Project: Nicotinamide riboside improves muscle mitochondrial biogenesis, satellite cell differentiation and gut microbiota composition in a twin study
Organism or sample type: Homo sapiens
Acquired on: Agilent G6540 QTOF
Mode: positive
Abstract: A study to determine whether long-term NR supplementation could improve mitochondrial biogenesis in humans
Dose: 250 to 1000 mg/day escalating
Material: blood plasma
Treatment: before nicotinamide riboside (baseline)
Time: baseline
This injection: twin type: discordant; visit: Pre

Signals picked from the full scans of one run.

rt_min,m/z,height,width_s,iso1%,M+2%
4.64,193.142,8.6e2,8,-,-
4.64,210.162,7.0e2,7,-,-
4.64,469.393,5.4e2,11,-,-
4.64,391.343,5.2e2,5,-,-
4.64,243.136,4.2e2,8,-,-
4.64,383.383,4.2e2,4,-,-
4.64,162.126,3.9e2,8,-,-
4.65,430.163,5.8e2,13,-,-
4.65,158.153,4.4e2,9,-,-
4.66,336.314,9.4e2,7,-,-
4.66,136.113,8.6e2,5,-,-
4.66,199.132,6.5e2,8,-,-
4.66,295.213,5.3e2,10,-,-
4.66,396.358,4.3e2,7,-,-
4.66,176.141,4.2e2,9,-,-
4.67,139.123,1.0e3,7,-,-
4.67,382.379,9.9e2,7,-,-
4.67,707.490,8.0e2,9,-,-
4.67,435.321,5.0e2,7,-,-
4.67,266.173,4.6e2,3,-,-
4.68,584.473,5.9e2,5,-,-
4.69,413.268,7.8e2,4,-,-
4.69,265.117,4.9e2,4,-,-
4.70,355.281,9.5e2,12,-,-
4.70,160.037,8.0e2,3,-,-
4.70,1587.195,6.8e2,8,-,-
4.70,1553.705,6.7e2,2,-,-
4.70,250.178,5.6e2,3,-,-
4.71,443.333,1.2e3,9,39,-
4.71,487.356,1.0e3,3,-,-
4.71,1179.779,9.7e2,7,-,-
4.71,1247.261,5.8e2,9,-,-
4.71,1213.769,4.6e2,6,-,-
4.72,304.102,1.5e3,3,26,-
4.72,872.828,1.0e3,9,-,-
4.72,1145.280,5.0e2,9,74,-
4.72,106.045,4.0e2,5,-,-
4.73,1111.787,1.0e3,10,42,-
4.73,975.312,4.8e2,8,-,-
4.75,132.003,2.3e3,6,-,-
4.75,399.308,1.2e3,8,30,-
4.75,531.385,5.2e2,4,-,-
4.75,1009.304,5.0e2,9,-,-
4.75,65.606,4.5e2,7,-,-
4.76,975.814,1.0e3,10,41,-
4.76,1553.199,5.3e2,7,-,-
4.76,561.398,4.1e2,4,-,-
4.76,1180.774,4.0e2,9,-,-
4.77,635.877,1.0e3,7,33,-
4.77,1451.218,5.5e2,6,-,-
4.77,261.131,5.1e2,6,-,-
4.77,55.074,4.7e2,6,-,-
4.77,568.894,3.9e2,7,-,-
4.78,65.019,1.0e3,6,-,-
4.78,907.826,8.8e2,9,47,-
4.78,385.289,7.0e2,7,-,-
4.78,369.297,6.9e2,9,-,-
4.78,429.318,6.0e2,10,-,-
4.78,359.125,5.3e2,4,-,-
4.78,1519.205,5.2e2,9,139,-
4.78,736.861,5.2e2,9,-,-
4.78,1315.245,5.1e2,9,218,-
4.78,501.375,4.9e2,10,-,-
4.79,1076.790,1.3e3,9,-,-
4.79,1144.778,1.3e3,9,-,-
4.79,1348.738,1.2e3,8,-,-
4.79,1416.727,1.1e3,9,-,-
4.79,1484.711,9.9e2,9,38,-
4.79,804.843,8.7e2,8,-,-
4.79,413.322,8.0e2,7,-,-
4.79,1552.705,7.8e2,10,-,-
4.79,457.349,6.5e2,9,-,-
4.79,1383.235,6.2e2,8,139,-
4.79,1281.253,6.0e2,7,-,-
4.79,1213.269,5.9e2,6,-,-
4.79,1349.238,5.9e2,8,-,-
4.79,1043.302,5.4e2,7,190,-
4.79,1417.229,5.0e2,8,-,-
4.80,1518.708,2.3e3,9,31,-
4.80,1586.695,2.0e3,9,49,-
4.80,140.068,1.9e3,9,-,-
4.80,940.816,1.1e3,9,27,-
4.80,1280.751,1.1e3,8,-,-
4.80,1077.294,6.6e2,9,-,-
4.80,1179.272,6.5e2,8,132,-
4.80,1485.220,5.9e2,5,-,-
4.81,1212.767,1.7e3,9,-,-
4.81,1008.804,1.6e3,7,-,-
4.81,212.144,5.6e2,4,-,-
4.81,941.323,5.0e2,8,59,-
4.82,217.105,1.3e3,16,-,-
4.82,1111.285,6.1e2,11,-,-
4.82,1440.685,4.5e2,6,-,-
4.82,513.417,3.7e2,13,-,-
4.83,173.079,2.0e3,13,-,-
4.83,1220.760,5.0e2,7,-,-
4.83,1016.802,4.2e2,7,-,-
4.83,1508.685,4.2e2,6,-,-
4.84,608.876,1.3e3,9,-,-
4.84,1032.773,8.6e2,7,-,-
4.84,406.329,8.4e2,16,-,-
4.84,1168.743,6.0e2,9,-,-
4.84,628.500,4.6e2,9,-,-
4.84,170.129,4.5e2,4,-,-
4.84,1356.741,3.9e2,5,-,-
4.85,896.796,8.3e2,10,-,-
4.85,1084.784,6.3e2,6,-,-
4.85,1288.751,6.2e2,3,-,-
4.85,1100.754,6.1e2,11,-,-
4.85,1236.731,6.0e2,6,-,-
4.85,142.097,5.6e2,13,-,-
4.85,125.032,5.4e2,15,-,-
4.85,1372.717,4.2e2,5,-,-
4.86,255.097,7.6e2,3,-,-
4.86,1304.719,6.9e2,6,-,-
4.86,948.808,6.3e2,6,-,-
4.86,125.031,6.0e2,6,-,-
4.86,223.152,4.1e2,11,-,-
4.86,587.546,4.0e2,8,-,-
4.87,624.846,9.5e2,12,-,-
4.87,540.887,9.2e2,6,-,-
4.87,226.160,7.7e2,16,-,-
4.87,964.786,6.6e2,11,-,-
4.87,948.819,4.8e2,8,-,-
4.87,377.326,4.6e2,7,-,-
4.87,172.107,4.1e2,6,-,-
4.87,1372.698,4.1e2,4,-,-
4.87,1152.768,4.0e2,6,-,-
4.88,136.112,5.2e2,23,-,-
4.89,540.892,8.4e2,7,-,-
4.89,465.973,7.9e2,2,-,-
4.89,805.908,7.2e2,2,-,-
4.89,157.132,5.0e2,9,-,-
4.89,109.075,4.9e2,9,-,-
4.89,737.924,4.3e2,2,-,-
4.89,557.441,4.2e2,10,-,-
4.90,182.079,2.3e3,2,-,-
4.90,133.032,1.9e3,2,-,-
4.90,526.431,1.9e3,128,39,-
4.90,194.021,1.4e3,2,-,-
4.90,329.998,1.4e3,2,-,-
4.90,104.053,1.3e3,2,-,-
4.90,601.946,9.2e2,2,-,-
4.90,533.959,8.9e2,3,-,-
4.90,364.338,7.8e2,6,-,-
4.90,397.985,7.5e2,2,-,-
4.90,497.423,4.8e2,15,-,-
4.90,227.954,4.1e2,4,-,-
4.91,144.103,1.2e3,7,-,-
4.91,425.367,4.9e2,21,-,-
4.92,692.834,1.1e3,12,-,-
4.92,828.810,9.5e2,11,-,-
4.92,333.301,4.9e2,6,-,-
4.92,414.271,4.3e2,14,-,-
4.93,488.871,1.2e3,10,-,-
4.93,215.125,6.6e2,5,-,-
4.93,422.882,4.9e2,12,-,-
4.93,615.486,4.8e2,8,-,-
4.93,251.185,4.7e2,6,-,-
4.93,156.043,3.9e2,10,-,-
4.94,483.408,8.2e2,41,35,-
4.94,59.060,4.7e2,9,-,-
4.94,162.126,4.6e2,7,-,-
4.94,378.325,4.0e2,15,-,-
4.95,352.897,1.3e3,12,-,-
4.95,413.267,1.2e3,18,-,-
4.95,760.821,9.4e2,12,-,-
4.95,830.806,5.3e2,9,-,-
4.95,490.870,4.7e2,10,-,-
4.95,694.832,4.2e2,7,-,-
4.95,354.894,3.9e2,10,-,-
4.95,394.256,3.8e2,8,-,-
4.96,216.923,2.3e3,12,-,-
4.96,103.955,1.8e3,13,-,-
4.96,420.884,1.2e3,13,-,-
4.96,571.462,7.0e2,10,-,-
4.96,707.491,6.8e2,11,-,-
4.96,614.819,5.3e2,7,-,-
4.97,556.860,1.1e3,12,-,-
4.97,79.989,9.0e2,9,-,-
4.97,168.121,5.6e2,4,-,-
4.97,237.231,4.5e2,17,-,-
4.98,139.123,1.0e3,26,-,-
4.98,237.170,7.0e2,12,-,-
4.98,410.854,4.0e2,7,-,-
4.98,616.813,3.8e2,4,-,-
4.99,218.920,1.0e3,5,-,-
4.99,360.324,8.6e2,11,-,-
4.99,546.831,4.2e2,7,-,-
5.00,408.368,1.4e3,19,31,-
5.00,468.390,1.3e3,49,-,-
5.00,600.468,7.1e2,24,-,-
5.00,377.325,7.1e2,14,-,-
5.00,210.160,5.2e2,4,-,-
5.00,322.285,3.9e2,18,-,-
5.00,679.511,3.8e2,34,-,-
5.01,559.515,5.4e2,26,-,-
5.01,237.234,4.2e2,10,-,-
5.01,144.062,3.8e2,8,-,-
5.02,286.909,4.0e2,7,-,-
